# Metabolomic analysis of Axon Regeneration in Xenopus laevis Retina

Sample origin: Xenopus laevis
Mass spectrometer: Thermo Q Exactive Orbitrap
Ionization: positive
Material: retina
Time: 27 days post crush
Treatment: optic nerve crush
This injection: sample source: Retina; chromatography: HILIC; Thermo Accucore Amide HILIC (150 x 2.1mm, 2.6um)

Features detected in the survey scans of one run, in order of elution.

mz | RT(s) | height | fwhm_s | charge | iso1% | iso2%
300.2007 | 68 | 2.8e6 | 4 | - | - | -
576.4089 | 68 | 2.6e6 | 4 | - | - | -
125.1072 | 68 | 2.4e6 | 4 | 1 | 9 | -
88.1124 | 68 | 2.3e6 | 4 | - | - | -
432.2790 | 68 | 2.2e6 | 4 | - | - | -
240.1798 | 68 | 2.2e6 | 4 | 1 | 12 | -
488.3567 | 68 | 2.1e6 | 4 | - | - | -
75.1003 | 68 | 2.0e6 | 4 | - | - | -
522.3177 | 68 | 2.0e6 | 4 | - | - | -
233.2006 | 68 | 1.9e6 | 4 | - | - | -
328.2319 | 68 | 1.9e6 | 4 | - | - | -
654.3959 | 68 | 1.9e6 | 4 | - | - | -
256.1746 | 68 | 1.6e6 | 4 | - | - | -
476.3052 | 68 | 1.6e6 | 4 | 1 | 20 | -
228.2680 | 68 | 1.4e6 | 4 | - | - | -
196.2055 | 68 | 1.4e6 | 4 | - | - | -
139.1226 | 68 | 1.3e6 | 4 | - | - | -
346.3094 | 68 | 1.3e6 | 4 | - | - | -
182.1899 | 68 | 1.2e6 | 4 | - | - | -
296.2423 | 68 | 1.1e6 | 4 | 1 | 10 | -
308.2422 | 68 | 1.1e6 | 4 | - | - | -
130.1588 | 68 | 1.1e6 | 4 | - | - | -
118.1226 | 68 | 1.0e6 | 4 | - | - | -
472.3619 | 68 | 9.0e5 | 4 | 1 | 30 | -
520.3313 | 68 | 8.9e5 | 4 | - | - | -
336.2733 | 68 | 8.4e5 | 4 | 1 | 19 | -
567.3472 | 68 | 8.3e5 | 4 | 1 | 20 | -
708.4871 | 68 | 8.1e5 | 4 | 1 | 39 | -
141.1383 | 68 | 8.0e5 | 4 | - | - | -
212.1486 | 68 | 7.9e5 | 4 | - | - | -
372.2580 | 68 | 7.8e5 | 4 | - | - | -
368.4239 | 68 | 7.3e5 | 4 | 1 | 31 | -
366.2911 | 68 | 7.2e5 | 4 | - | - | -
285.2892 | 68 | 7.2e5 | 4 | - | - | -
506.3228 | 68 | 6.8e5 | 4 | - | - | -
393.2081 | 68 | 6.4e5 | 4 | - | - | -
313.3202 | 68 | 6.3e5 | 4 | - | - | -
250.2006 | 68 | 6.2e5 | 4 | - | - | -
195.1222 | 68 | 6.2e5 | 4 | - | - | -
524.3146 | 68 | 6.1e5 | 4 | 1 | 26 | -
389.2562 | 68 | 5.6e5 | 5 | - | - | -
334.3367 | 68 | 5.5e5 | 4 | - | - | -
338.2598 | 68 | 5.4e5 | 4 | - | - | -
516.3878 | 68 | 5.4e5 | 4 | - | - | -
278.2318 | 68 | 5.3e5 | 5 | - | - | -
665.4643 | 68 | 5.3e5 | 4 | - | - | -
400.3046 | 68 | 5.3e5 | 5 | - | - | -
222.1694 | 68 | 5.3e5 | 4 | - | - | -
314.3043 | 68 | 5.3e5 | 4 | - | - | -
268.2109 | 68 | 5.3e5 | 5 | - | - | -
258.2784 | 68 | 5.2e5 | 4 | - | - | -
434.2654 | 68 | 4.9e5 | 5 | - | - | -
428.3359 | 68 | 4.7e5 | 4 | 1 | 32 | -
348.3250 | 68 | 4.6e5 | 4 | 1 | 32 | -
656.3921 | 68 | 4.6e5 | 4 | - | - | -
239.1482 | 68 | 4.6e5 | 4 | - | - | -
111.0917 | 68 | 4.6e5 | 4 | - | - | -
251.1846 | 68 | 4.5e5 | 4 | - | - | -
786.4744 | 68 | 4.2e5 | 4 | - | - | -
564.3572 | 68 | 3.9e5 | 4 | 1 | 33 | -
350.1657 | 68 | 3.8e5 | 5 | - | - | -
480.2886 | 68 | 3.7e5 | 4 | - | - | -
495.0890 | 68 | 3.7e5 | 3 | - | - | -
91.0544 | 68 | 3.7e5 | 4 | - | - | -
374.3405 | 68 | 3.6e5 | 4 | - | - | -
306.3056 | 68 | 3.5e5 | 4 | - | - | -
326.2526 | 68 | 3.4e5 | 4 | - | - | -
271.2735 | 68 | 3.4e5 | 4 | - | - | -
331.2078 | 68 | 3.2e5 | 4 | - | - | -
277.0769 | 68 | 3.1e5 | 9 | - | - | -
183.1618 | 68 | 2.7e5 | 6 | - | - | -
284.3220 | 73 | 1.4e6 | 4 | - | - | -
87.0921 | 73 | 1.0e6 | 4 | - | - | -
284.3237 | 73 | 8.4e5 | 4 | - | - | -
284.3381 | 73 | 7.8e5 | 7 | - | - | -
121.0162 | 73 | 5.1e5 | 7 | - | - | -
104.1056 | 73 | 4.5e5 | 7 | - | - | -
115.1230 | 73 | 4.2e5 | 4 | - | - | -
148.0964 | 73 | 3.6e5 | 4 | - | - | -
141.1019 | 73 | 3.4e5 | 6 | - | - | -
313.2920 | 73 | 2.9e5 | 9 | - | - | -
479.2948 | 73 | 2.9e5 | 7 | - | - | -
337.1453 | 76 | 3.5e6 | 4 | 1 | 22 | -
388.2528 | 76 | 3.4e6 | 4 | 1 | 12 | -
125.1072 | 76 | 3.3e6 | 4 | 1 | 7 | -
273.1664 | 76 | 3.2e6 | 4 | 1 | 16 | -
300.2008 | 76 | 3.2e6 | 4 | 1 | 12 | -
305.1561 | 76 | 3.1e6 | 4 | 1 | 11 | -
346.3093 | 76 | 3.0e6 | 4 | 1 | 28 | -
532.3828 | 76 | 3.0e6 | 4 | 1 | 29 | -
261.1301 | 76 | 2.9e6 | 4 | - | - | -
576.4089 | 76 | 2.8e6 | 4 | 1 | 37 | 6
566.3437 | 76 | 2.7e6 | 4 | 1 | 30 | 36
118.1226 | 76 | 2.7e6 | 4 | - | - | -
132.1017 | 76 | 2.5e6 | 4 | - | - | -
203.1749 | 76 | 2.4e6 | 4 | 1 | 10 | -
144.9818 | 76 | 2.4e6 | 4 | - | - | -
488.3566 | 76 | 2.4e6 | 4 | 1 | 29 | -
610.3698 | 76 | 2.4e6 | 4 | 1 | 39 | 33
620.4350 | 76 | 2.4e6 | 4 | 1 | 38 | -
118.0862 | 76 | 2.3e6 | 4 | - | - | -
432.2790 | 76 | 2.3e6 | 4 | 1 | 21 | -
277.1132 | 76 | 2.2e6 | 4 | 1 | 22 | -
228.2680 | 76 | 2.2e6 | 4 | 1 | 16 | -
69.0453 | 76 | 2.2e6 | 4 | - | - | -
522.3177 | 76 | 2.1e6 | 4 | 1 | 27 | 26
326.3771 | 76 | 2.0e6 | 4 | 1 | 19 | -
328.2319 | 76 | 2.0e6 | 4 | 1 | 12 | -
318.2782 | 76 | 2.0e6 | 4 | - | - | -
654.3958 | 76 | 2.0e6 | 4 | 1 | 36 | 22
139.1227 | 76 | 1.9e6 | 4 | 1 | 11 | -
95.0607 | 76 | 1.9e6 | 4 | - | - | -
349.1822 | 76 | 1.9e6 | 4 | 1 | 12 | -
155.1441 | 76 | 1.7e6 | 4 | - | - | -
116.1070 | 76 | 1.6e6 | 4 | - | - | -
312.2887 | 76 | 1.6e6 | 4 | - | - | -
342.3356 | 76 | 1.6e6 | 4 | - | - | -
270.2783 | 76 | 1.6e6 | 4 | - | - | -
476.3051 | 76 | 1.6e6 | 4 | 1 | 17 | -
153.1382 | 76 | 1.5e6 | 4 | - | - | -
296.2939 | 76 | 1.5e6 | 6 | - | - | -
597.3381 | 76 | 1.5e6 | 4 | - | - | -
141.1383 | 76 | 1.5e6 | 4 | - | - | -
240.1798 | 76 | 1.5e6 | 4 | - | - | -
196.2055 | 76 | 1.4e6 | 4 | 1 | 12 | -
81.0452 | 76 | 1.4e6 | 4 | - | - | -
664.4609 | 76 | 1.4e6 | 4 | 1 | 45 | -
313.1975 | 76 | 1.4e6 | 4 | - | - | -
698.4220 | 76 | 1.4e6 | 4 | 1 | 46 | 31
365.1561 | 76 | 1.3e6 | 4 | - | - | -
314.3043 | 76 | 1.3e6 | 4 | - | - | -
132.0030 | 76 | 1.3e6 | 4 | - | - | -
587.2730 | 76 | 1.3e6 | 4 | 1 | 33 | -
444.3305 | 76 | 1.2e6 | 4 | 1 | 27 | -
478.2915 | 76 | 1.2e6 | 4 | - | - | -
208.1174 | 76 | 1.2e6 | 4 | - | - | -
631.2992 | 76 | 1.2e6 | 4 | - | - | -
331.2080 | 76 | 1.2e6 | 4 | - | - | -
308.2422 | 76 | 1.2e6 | 4 | - | - | -
123.0790 | 76 | 1.2e6 | 4 | - | - | -
493.3121 | 76 | 1.2e6 | 4 | 1 | 28 | -
100.1123 | 76 | 1.1e6 | 4 | - | - | -
368.4239 | 76 | 1.1e6 | 4 | 1 | 25 | -
372.2579 | 76 | 1.1e6 | 4 | 1 | 15 | -
119.1179 | 76 | 1.1e6 | 4 | - | - | -
409.1822 | 76 | 1.1e6 | 4 | - | - | -
553.3120 | 76 | 1.1e6 | 4 | 1 | 30 | -
366.2910 | 76 | 1.1e6 | 4 | - | - | -
130.1588 | 76 | 1.0e6 | 4 | - | - | -
393.2082 | 76 | 1.0e6 | 4 | 1 | 21 | -
520.3313 | 76 | 1.0e6 | 4 | 1 | 19 | -
215.1248 | 76 | 1.0e6 | 4 | - | - | -
242.2835 | 76 | 1.0e6 | 4 | - | - | -
146.9800 | 76 | 1.0e6 | 5 | - | - | -
675.3253 | 76 | 9.9e5 | 6 | - | - | -
212.1487 | 76 | 9.8e5 | 4 | - | - | -
516.3879 | 76 | 9.7e5 | 4 | 1 | 25 | -
527.2730 | 76 | 9.6e5 | 4 | 1 | 30 | -
641.3642 | 76 | 9.5e5 | 7 | 1 | 36 | -
348.3249 | 76 | 9.2e5 | 4 | - | - | -
313.3202 | 76 | 9.0e5 | 4 | 1 | 19 | -
233.0780 | 76 | 8.9e5 | 4 | - | - | -
321.1300 | 76 | 8.9e5 | 7 | - | - | -
453.2082 | 76 | 8.8e5 | 4 | - | - | -
160.1328 | 76 | 8.7e5 | 4 | - | - | -
111.0917 | 76 | 8.7e5 | 4 | - | - | -
742.4481 | 76 | 8.7e5 | 4 | 1 | 35 | 38
371.0911 | 76 | 8.6e5 | 7 | 1 | 40 | -
336.2732 | 76 | 8.5e5 | 4 | - | - | -
195.1222 | 76 | 8.5e5 | 4 | - | - | -
285.3272 | 76 | 8.4e5 | 4 | 1 | 29 | -
472.3619 | 76 | 8.4e5 | 4 | 1 | 45 | -
708.4872 | 76 | 8.4e5 | 4 | 1 | 44 | -
182.1899 | 76 | 8.4e5 | 4 | - | - | -
277.1041 | 76 | 8.3e5 | 4 | - | - | -
449.2859 | 76 | 8.2e5 | 4 | - | - | -
285.2893 | 76 | 8.2e5 | 4 | - | - | -
537.3383 | 76 | 8.1e5 | 4 | - | - | -
543.2471 | 76 | 8.0e5 | 4 | 1 | 36 | 32
509.2860 | 76 | 7.6e5 | 4 | - | - | -
786.4740 | 76 | 7.5e5 | 4 | 1 | 33 | -
330.3144 | 76 | 7.4e5 | 6 | - | - | -
270.3146 | 76 | 7.3e5 | 4 | - | - | -
338.2598 | 76 | 7.2e5 | 4 | 1 | 28 | -
506.3227 | 76 | 7.2e5 | 4 | 1 | 36 | 30
387.0859 | 76 | 7.2e5 | 4 | 1 | 28 | -
312.3615 | 76 | 7.1e5 | 4 | - | - | -
302.2834 | 76 | 7.1e5 | 4 | - | - | -
719.3513 | 76 | 7.0e5 | 4 | - | - | -
127.1228 | 76 | 7.0e5 | 4 | - | - | -
497.2341 | 76 | 7.0e5 | 4 | - | - | -
416.2840 | 76 | 6.9e5 | 3 | - | - | -
91.0544 | 76 | 6.9e5 | 4 | - | - | -
495.0889 | 76 | 6.7e5 | 4 | - | - | -
374.3405 | 76 | 6.7e5 | 4 | - | - | -
437.2344 | 76 | 6.6e5 | 4 | - | - | -
405.0522 | 76 | 6.6e5 | 6 | - | - | -
299.3051 | 76 | 6.4e5 | 4 | - | - | -
483.2468 | 76 | 6.3e5 | 4 | - | - | -
255.1559 | 76 | 6.2e5 | 6 | - | - | -
129.1384 | 76 | 6.2e5 | 4 | - | - | -
254.2834 | 76 | 6.2e5 | 6 | - | - | -
121.9743 | 76 | 6.2e5 | 4 | - | - | -
550.3487 | 76 | 6.1e5 | 4 | 1 | 42 | -
571.2991 | 76 | 6.0e5 | 4 | 1 | 26 | -
239.1481 | 76 | 5.9e5 | 4 | - | - | -
271.2736 | 76 | 5.9e5 | 4 | - | - | -
462.2965 | 76 | 5.8e5 | 4 | - | - | -
258.2784 | 76 | 5.8e5 | 4 | - | - | -
685.3906 | 76 | 5.8e5 | 7 | - | - | -
296.2423 | 76 | 5.8e5 | 4 | - | - | -
173.0781 | 76 | 5.7e5 | 4 | - | - | -
251.1845 | 76 | 5.6e5 | 4 | - | - | -
581.3641 | 76 | 5.6e5 | 4 | - | - | -
434.2655 | 76 | 5.6e5 | 4 | - | - | -
114.1278 | 76 | 5.5e5 | 4 | - | - | -
280.2992 | 76 | 5.5e5 | 6 | - | - | -
428.3356 | 76 | 5.5e5 | 4 | - | - | -
108.0809 | 76 | 5.5e5 | 5 | - | - | -
90.9770 | 76 | 5.4e5 | 4 | - | - | -
479.0940 | 76 | 5.4e5 | 4 | - | - | -
179.0348 | 76 | 5.4e5 | 7 | - | - | -
400.3045 | 76 | 5.3e5 | 4 | - | - | -
71.0820 | 76 | 5.3e5 | 4 | - | - | -
158.1536 | 76 | 5.2e5 | 4 | - | - | -
228.2316 | 76 | 5.1e5 | 4 | - | - | -
268.2110 | 76 | 5.1e5 | 4 | - | - | -
222.1694 | 76 | 5.0e5 | 5 | - | - | -
250.2006 | 76 | 5.0e5 | 4 | - | - | -
94.0654 | 76 | 4.9e5 | 5 | - | - | -
81.9883 | 76 | 4.8e5 | 4 | - | - | -
425.2859 | 76 | 4.8e5 | 6 | - | - | -
391.1922 | 76 | 4.8e5 | 6 | - | - | -
615.3249 | 76 | 4.8e5 | 4 | - | - | -
405.2599 | 76 | 4.6e5 | 7 | - | - | -
560.4142 | 76 | 4.6e5 | 7 | - | - | -
481.2604 | 76 | 4.6e5 | 4 | - | - | -
195.1487 | 76 | 4.5e5 | 6 | - | - | -
347.1297 | 76 | 4.3e5 | 8 | - | - | -
594.3746 | 76 | 4.2e5 | 3 | - | - | -
465.2602 | 76 | 4.2e5 | 10 | - | - | -
480.2886 | 76 | 4.2e5 | 4 | - | - | -
564.3572 | 76 | 4.1e5 | 7 | - | - | -
272.2939 | 76 | 4.1e5 | 4 | - | - | -
165.1383 | 76 | 4.1e5 | 8 | - | - | -
97.0763 | 76 | 4.0e5 | 4 | - | - | -
511.0843 | 76 | 4.0e5 | 14 | - | - | -
752.5134 | 76 | 4.0e5 | 7 | - | - | -
633.2959 | 76 | 3.9e5 | 6 | - | - | -
101.1076 | 76 | 3.9e5 | 4 | - | - | -
155.1539 | 76 | 3.8e5 | 5 | - | - | -
277.0767 | 76 | 3.6e5 | 4 | - | - | -
439.2210 | 76 | 3.6e5 | 4 | - | - | -
122.0964 | 76 | 3.6e5 | 13 | - | - | -
604.4399 | 76 | 3.5e5 | 3 | - | - | -
342.1006 | 76 | 3.3e5 | 7 | - | - | -
389.2497 | 76 | 3.3e5 | 7 | - | - | -
350.1658 | 76 | 3.3e5 | 6 | - | - | -
242.2470 | 76 | 3.3e5 | 6 | - | - | -
368.2881 | 76 | 3.2e5 | 4 | - | - | -
460.3101 | 76 | 3.1e5 | 3 | - | - | -
85.0764 | 76 | 3.0e5 | 6 | - | - | -
183.1618 | 76 | 3.0e5 | 5 | - | - | -
608.3835 | 76 | 3.0e5 | 4 | - | - | -
200.2367 | 76 | 3.0e5 | 8 | - | - | -
276.2680 | 76 | 2.9e5 | 7 | - | - | -
340.3927 | 76 | 2.9e5 | 5 | - | - | -
280.1901 | 76 | 2.9e5 | 6 | - | - | -
334.2861 | 76 | 2.8e5 | 13 | - | - | -
82.0530 | 76 | 2.8e5 | 4 | - | - | -
326.2526 | 76 | 2.8e5 | 4 | - | - | -
659.3513 | 76 | 2.8e5 | 7 | - | - | -
305.1561 | 80 | 3.3e6 | 4 | 1 | 11 | -
346.3094 | 80 | 3.2e6 | 4 | 1 | 21 | -
87.0921 | 80 | 3.2e6 | 4 | - | - | -
566.3439 | 80 | 3.0e6 | 4 | 1 | 28 | 28
344.2268 | 80 | 2.9e6 | 4 | - | - | -
576.4090 | 80 | 2.9e6 | 4 | 1 | 32 | 8
132.1017 | 80 | 2.8e6 | 4 | - | - | -
532.3829 | 80 | 2.8e6 | 4 | 1 | 27 | -
217.1041 | 80 | 2.8e6 | 4 | - | - | -
102.1279 | 80 | 2.7e6 | 4 | - | - | -
300.2008 | 80 | 2.5e6 | 4 | 1 | 11 | -
261.1301 | 80 | 2.5e6 | 4 | 1 | 13 | -
610.3699 | 80 | 2.5e6 | 4 | - | - | -
277.1133 | 80 | 2.4e6 | 4 | 1 | 16 | -
349.1822 | 80 | 2.3e6 | 4 | 1 | 13 | -
125.1072 | 80 | 2.3e6 | 4 | - | - | -
342.3357 | 80 | 2.3e6 | 4 | - | - | -
69.0453 | 80 | 2.2e6 | 4 | - | - | -
337.1453 | 80 | 2.2e6 | 4 | 1 | 19 | -
318.2782 | 80 | 2.2e6 | 4 | 1 | 23 | -
620.4351 | 80 | 2.2e6 | 4 | 1 | 32 | 9
326.3771 | 80 | 2.2e6 | 4 | 1 | 17 | -
118.1226 | 80 | 2.2e6 | 4 | - | - | -
273.1664 | 80 | 2.1e6 | 4 | - | - | -
228.2680 | 80 | 2.1e6 | 4 | - | - | -
488.3567 | 80 | 2.1e6 | 4 | 1 | 23 | -
553.3122 | 80 | 2.0e6 | 4 | 1 | 24 | -
597.3383 | 80 | 1.9e6 | 4 | 1 | 45 | -
654.3960 | 80 | 1.9e6 | 4 | - | - | -
121.0162 | 80 | 1.9e6 | 4 | - | - | -
493.3121 | 80 | 1.9e6 | 4 | 1 | 17 | -
631.2994 | 80 | 1.7e6 | 4 | 1 | 33 | 36
365.1561 | 80 | 1.6e6 | 4 | - | - | -
81.0452 | 80 | 1.6e6 | 4 | - | - | -
675.3254 | 80 | 1.6e6 | 4 | - | - | -
522.3178 | 80 | 1.6e6 | 4 | 1 | 30 | 39
368.4239 | 80 | 1.6e6 | 4 | - | - | -
641.3643 | 80 | 1.6e6 | 4 | - | - | -
296.2939 | 80 | 1.5e6 | 4 | - | - | -
139.1227 | 80 | 1.5e6 | 4 | - | - | -
587.2732 | 80 | 1.5e6 | 4 | 1 | 39 | 37
312.2887 | 80 | 1.5e6 | 4 | - | - | -
664.4611 | 80 | 1.5e6 | 4 | 1 | 33 | -
393.2082 | 80 | 1.4e6 | 4 | 1 | 19 | -
103.0949 | 80 | 1.4e6 | 4 | - | - | -
116.1070 | 80 | 1.4e6 | 4 | - | - | -
409.1822 | 80 | 1.4e6 | 4 | - | - | -
321.1301 | 80 | 1.4e6 | 4 | 1 | 24 | -
144.9819 | 80 | 1.4e6 | 4 | - | - | -
328.2319 | 80 | 1.4e6 | 4 | 1 | 12 | -
155.1441 | 80 | 1.3e6 | 4 | - | - | -
270.2784 | 80 | 1.3e6 | 4 | - | - | -
698.4221 | 80 | 1.3e6 | 4 | 1 | 44 | 28
123.0790 | 80 | 1.3e6 | 4 | - | - | -
121.9743 | 80 | 1.3e6 | 5 | - | - | -
331.2080 | 80 | 1.2e6 | 4 | 1 | 18 | -
537.3383 | 80 | 1.2e6 | 4 | 1 | 30 | -
279.0832 | 80 | 1.2e6 | 4 | - | - | -
543.2472 | 80 | 1.2e6 | 4 | - | - | -
527.2730 | 80 | 1.2e6 | 4 | 1 | 25 | 36
242.2835 | 80 | 1.2e6 | 4 | - | - | -
685.3906 | 80 | 1.2e6 | 4 | 1 | 30 | -
453.2084 | 80 | 1.2e6 | 4 | - | - | -
132.0030 | 80 | 1.2e6 | 4 | - | - | -
141.1383 | 80 | 1.1e6 | 4 | - | - | -
84.0642 | 80 | 1.1e6 | 4 | - | - | -
203.1749 | 80 | 1.1e6 | 4 | - | - | -
153.1383 | 80 | 1.1e6 | 4 | - | - | -
509.2863 | 80 | 1.1e6 | 4 | - | - | -
314.3043 | 80 | 1.0e6 | 4 | - | - | -
277.1041 | 80 | 1.0e6 | 4 | - | - | -
719.3515 | 80 | 1.0e6 | 4 | - | - | -
708.4873 | 80 | 1.0e6 | 4 | 1 | 42 | -
444.3304 | 80 | 1.0e6 | 4 | 1 | 26 | -
308.2422 | 80 | 1.0e6 | 4 | - | - | -
196.2055 | 80 | 1.0e6 | 4 | - | - | -
615.3253 | 80 | 9.9e5 | 4 | 1 | 19 | 20
130.1588 | 80 | 9.7e5 | 4 | - | - | -
330.3145 | 80 | 9.7e5 | 4 | 1 | 34 | -
313.1976 | 80 | 9.6e5 | 4 | - | - | -
371.0913 | 80 | 9.6e5 | 4 | - | - | -
374.3405 | 80 | 9.2e5 | 4 | - | - | -
302.2834 | 80 | 9.2e5 | 4 | - | - | -
581.3643 | 80 | 9.0e5 | 4 | 1 | 18 | -
742.4481 | 80 | 9.0e5 | 4 | 1 | 27 | -
100.1123 | 80 | 9.0e5 | 4 | - | - | -
366.2911 | 80 | 8.9e5 | 4 | - | - | -
497.2344 | 80 | 8.9e5 | 4 | - | - | -
478.2917 | 80 | 8.8e5 | 4 | 1 | 31 | 38
348.3251 | 80 | 8.7e5 | 4 | - | - | -
483.2470 | 80 | 8.5e5 | 4 | 1 | 36 | 33
437.2344 | 80 | 8.4e5 | 4 | - | - | -
571.2994 | 80 | 8.4e5 | 4 | 1 | 39 | 45
313.3203 | 80 | 8.2e5 | 4 | - | - | -
91.0545 | 80 | 8.2e5 | 4 | - | - | -
81.9883 | 80 | 8.2e5 | 5 | - | - | -
160.1328 | 80 | 8.1e5 | 4 | - | - | -
111.0918 | 80 | 8.0e5 | 4 | - | - | -
612.3665 | 80 | 8.0e5 | 4 | 1 | 32 | -
449.2860 | 80 | 8.0e5 | 4 | - | - | -
102.0552 | 80 | 8.0e5 | 5 | - | - | -
312.3615 | 80 | 7.8e5 | 4 | - | - | -
182.1899 | 80 | 7.5e5 | 4 | - | - | -
625.3906 | 80 | 7.3e5 | 5 | 1 | 38 | -
118.0862 | 80 | 7.3e5 | 4 | - | - | -
280.2992 | 80 | 7.2e5 | 4 | - | - | -
338.2597 | 80 | 7.0e5 | 4 | - | - | -
499.2209 | 80 | 7.0e5 | 5 | - | - | -
254.2835 | 80 | 7.0e5 | 5 | - | - | -
340.3201 | 80 | 6.9e5 | 13 | - | - | -
656.3920 | 80 | 6.9e5 | 4 | 1 | 23 | -
200.2004 | 80 | 6.2e5 | 8 | - | - | -
368.3511 | 80 | 6.2e5 | 14 | - | - | -
659.3519 | 80 | 6.2e5 | 4 | - | - | -
114.1277 | 80 | 6.1e5 | 4 | - | - | -
786.4746 | 80 | 6.0e5 | 4 | 1 | 64 | -
481.2606 | 80 | 6.0e5 | 4 | - | - | -
270.3147 | 80 | 5.8e5 | 4 | - | - | -
115.1230 | 80 | 5.8e5 | 4 | - | - | -
233.0780 | 80 | 5.7e5 | 4 | - | - | -
405.0520 | 80 | 5.7e5 | 4 | - | - | -
71.0820 | 80 | 5.7e5 | 4 | - | - | -
212.1487 | 80 | 5.7e5 | 4 | - | - | -
101.1076 | 80 | 5.6e5 | 4 | - | - | -
729.4167 | 80 | 5.4e5 | 5 | - | - | -
258.2784 | 80 | 5.4e5 | 4 | - | - | -
172.9793 | 80 | 5.4e5 | 8 | - | - | -
119.1178 | 80 | 5.4e5 | 4 | - | - | -
